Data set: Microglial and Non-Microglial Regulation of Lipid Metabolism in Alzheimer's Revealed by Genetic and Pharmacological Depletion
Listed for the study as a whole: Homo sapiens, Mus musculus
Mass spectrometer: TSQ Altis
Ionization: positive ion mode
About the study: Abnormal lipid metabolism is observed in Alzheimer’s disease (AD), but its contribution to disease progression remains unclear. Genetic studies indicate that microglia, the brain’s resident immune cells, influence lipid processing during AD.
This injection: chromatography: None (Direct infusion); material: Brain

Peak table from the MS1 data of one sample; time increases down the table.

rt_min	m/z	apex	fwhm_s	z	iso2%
0.79	973.5	3.9e5	256	-	-
0.79	617.2	7.1e5	264	-	-
0.79	904.4	5.5e5	6	1	-
0.79	559.0	4.6e5	27	-	-
0.79	531.9	4.5e5	13	-	-
0.79	704.1	4.3e5	19	-	-
0.79	666.0	4.3e5	276	-	-
0.79	925.9	4.0e5	10	-	-
0.80	616.8	5.9e5	4	-	-
0.80	909.1	4.6e5	18	-	-
0.80	658.4	4.4e5	260	-	-
0.80	699.4	4.3e5	17	-	-
0.80	819.2	4.2e5	8	-	-
0.80	887.5	3.9e5	29	-	-
0.80	637.7	3.9e5	8	-	-
0.81	729.2	6.5e5	16	-	-
0.81	858.5	6.5e5	8	1	-
0.81	730.2	6.4e5	5	-	-
0.81	744.5	5.2e5	266	-	-
0.81	727.0	4.8e5	12	-	-
0.81	552.7	4.3e5	10	-	-
0.81	551.3	4.1e5	12	-	-
0.81	586.5	3.9e5	28	-	-
0.82	754.5	1.6e6	11	-	-
0.82	745.4	5.8e5	275	-	-
0.82	596.2	5.5e5	32	-	-
0.82	528.4	4.7e5	21	-	-
0.82	556.2	4.5e5	23	-	-
0.82	898.2	4.5e5	7	-	-
0.82	966.5	4.3e5	259	-	-
0.82	885.9	4.3e5	253	-	-
0.83	746.7	7.1e5	5	-	-
0.83	672.4	6.3e5	257	-	-
0.83	673.1	5.0e5	18	-	-
0.83	621.0	4.9e5	29	-	-
0.83	674.0	4.4e5	14	-	-
0.83	510.2	4.3e5	17	-	-
0.83	638.4	4.2e5	14	-	-
0.83	714.4	4.2e5	7	-	-
0.84	710.4	1.0e6	8	-	-
0.84	709.4	8.3e5	13	-	-
0.84	750.5	7.6e5	31	-	-
0.84	676.7	4.8e5	257	-	-
0.84	916.6	4.8e5	8	1	-
0.84	996.7	4.1e5	7	1	-
0.84	954.7	4.0e5	19	-	-
0.84	995.7	3.9e5	5	-	-
0.84	828.5	1.1e6	17	-	-
0.84	827.5	8.1e5	10	-	-
0.84	569.4	6.6e5	18	-	-
0.84	509.0	6.4e5	43	-	-
0.84	826.8	6.3e5	256	-	-
0.84	599.1	6.0e5	16	-	-
0.84	574.7	5.9e5	2	-	-
0.84	506.0	5.8e5	10	-	-
0.84	748.8	5.2e5	5	-	-
0.84	733.7	5.2e5	7	-	-
0.84	902.6	4.8e5	44	-	-
0.84	716.4	4.7e5	9	-	-
0.84	831.8	4.7e5	6	-	-
0.84	590.3	4.7e5	20	-	-
0.84	921.4	4.5e5	276	-	-
0.84	731.2	4.4e5	265	-	-
0.84	844.9	4.2e5	5	-	-
0.84	615.9	4.1e5	254	-	-
0.84	504.9	3.9e5	40	-	-
0.85	928.6	1.1e6	3	-	-
0.85	777.7	5.7e5	4	-	-
0.85	751.0	4.9e5	4	-	-
0.85	553.4	4.8e5	15	-	-
0.85	746.2	4.5e5	7	-	-
0.85	610.5	4.5e5	253	-	-
0.85	961.9	4.4e5	15	-	-
0.85	895.4	4.4e5	16	-	-
0.85	888.2	4.3e5	21	-	-
0.85	960.6	4.0e5	11	-	-
0.85	886.5	4.0e5	12	-	-
0.85	971.6	4.0e5	41	-	-
0.85	943.3	3.9e5	9	-	-
0.85	516.4	3.9e5	4	-	-
0.85	873.5	3.9e5	256	-	-
0.86	613.4	7.9e5	260	-	-
0.86	667.4	6.7e5	8	1	-
0.86	666.5	6.7e5	4	-	-
0.86	595.7	6.5e5	11	-	-
0.86	621.6	5.7e5	11	-	-
0.86	545.0	5.2e5	12	1	-
0.86	633.9	4.9e5	9	-	-
0.86	585.1	4.8e5	22	-	-
0.86	629.2	4.8e5	3	-	-
0.86	748.1	4.5e5	4	-	-
0.86	729.0	4.5e5	13	-	-
0.86	997.3	4.4e5	17	-	-
0.86	986.6	4.3e5	53	-	-
0.86	697.1	4.3e5	7	-	-
0.86	672.8	4.2e5	3	-	-
0.86	665.6	4.2e5	253	-	-
0.86	835.8	4.0e5	6	-	-
0.86	891.3	4.0e5	4	-	-
0.86	898.9	3.9e5	19	-	-
0.87	667.0	7.6e5	4	1	-
0.87	530.4	5.4e5	16	-	-
0.87	658.9	4.8e5	254	-	-
0.87	717.7	4.7e5	260	-	-
0.87	556.8	4.5e5	5	-	-
0.87	957.8	4.5e5	269	-	-
0.87	844.1	4.5e5	9	-	-
0.87	883.3	4.4e5	260	-	-
0.87	657.0	4.2e5	7	-	-
0.87	644.8	4.1e5	8	-	-
0.87	665.0	4.1e5	6	-	-
0.88	806.7	6.6e5	5	-	-
0.88	803.6	6.2e5	267	-	-
0.88	730.6	5.5e5	260	-	-
0.88	661.1	5.2e5	5	-	-
0.88	756.3	5.0e5	6	-	-
0.88	909.6	4.8e5	11	-	-
0.88	728.1	4.5e5	251	-	-
0.88	901.2	4.5e5	11	-	-
0.88	664.1	4.4e5	6	-	-
0.88	938.6	4.0e5	263	-	-
0.89	686.8	6.6e5	4	1	-
0.89	749.5	6.4e5	254	-	-
0.89	685.6	5.8e5	260	-	-
0.89	830.9	5.1e5	6	-	-
0.89	779.8	4.7e5	5	-	-
0.89	762.8	4.7e5	4	-	-
0.89	515.1	4.6e5	29	-	-
0.89	985.6	4.3e5	260	-	-
0.89	965.5	4.0e5	255	-	-
0.89	864.3	4.0e5	7	-	-
0.89	684.3	3.9e5	9	-	-
0.90	831.6	6.9e5	6	-	-
0.90	585.3	5.6e5	3	-	-
0.90	587.0	5.1e5	10	-	-
0.90	834.4	4.8e5	4	-	-
0.90	604.7	4.3e5	23	-	-
0.90	888.8	4.1e5	19	-	-
0.90	991.6	3.9e5	252	-	-
0.90	659.4	5.4e5	10	-	-
0.90	747.9	4.7e5	5	-	-
0.90	996.4	4.6e5	14	-	-
0.90	655.8	4.4e5	254	-	-
0.90	675.5	4.3e5	20	-	-
0.90	927.8	4.2e5	14	-	-
0.90	641.9	4.1e5	5	-	-
0.90	908.5	4.0e5	266	-	-
0.91	696.4	1.9e6	3	1	27
0.91	780.9	6.3e5	3	-	-
0.91	729.9	4.9e5	7	-	-
0.91	500.3	4.4e5	14	-	-
0.91	987.6	4.4e5	25	-	-
0.91	587.8	4.2e5	9	-	-
0.91	551.7	4.2e5	10	-	-
0.91	549.9	3.9e5	7	-	-
0.92	855.5	8.6e5	5	-	-
0.92	751.6	5.2e5	267	-	-
0.92	589.1	5.0e5	7	-	-
0.92	640.8	4.9e5	10	-	-
0.92	688.1	4.8e5	247	-	-
0.92	851.1	4.7e5	6	-	-
0.92	592.1	4.6e5	14	-	-
0.92	867.6	4.4e5	263	-	-
0.92	933.5	4.2e5	11	-	-
0.92	966.8	4.1e5	6	-	-
0.92	875.7	4.0e5	38	-	-
0.92	557.8	4.0e5	5	-	-
0.92	676.3	4.0e5	252	-	-
0.93	610.9	6.7e5	5	1	-
0.93	627.3	4.5e5	255	-	-
0.93	713.9	4.4e5	7	-	-
0.93	915.1	4.3e5	262	-	-
0.93	895.3	4.1e5	5	-	-
0.93	622.8	4.1e5	250	-	-
0.93	611.4	3.9e5	248	-	-
0.94	562.0	6.7e5	4	-	-
0.94	716.8	6.3e5	257	-	-
0.94	778.5	6.3e5	252	-	-
0.94	661.6	5.8e5	252	-	-
0.94	968.8	5.8e5	249	-	-
0.94	761.8	5.0e5	5	-	-
0.94	889.5	4.4e5	270	-	-
0.94	719.1	4.3e5	249	-	-
0.94	715.7	4.2e5	260	-	-
0.94	896.0	4.1e5	10	1	-
0.94	976.6	3.9e5	286	-	-
0.95	669.4	9.9e5	282	-	-
0.95	595.2	9.5e5	33	-	-
0.95	753.9	8.5e5	9	-	-
0.95	753.1	6.0e5	9	-	-
0.95	956.5	5.5e5	249	1	-
0.95	955.6	5.2e5	245	-	-
0.95	837.5	5.0e5	33	-	-
0.95	536.8	4.6e5	13	-	-
0.95	913.3	4.5e5	253	1	-
0.95	632.8	4.5e5	246	-	-
0.95	863.1	4.3e5	248	-	-
0.95	845.6	4.2e5	252	-	-
0.95	557.1	4.1e5	11	-	-
0.95	671.7	4.0e5	8	-	-
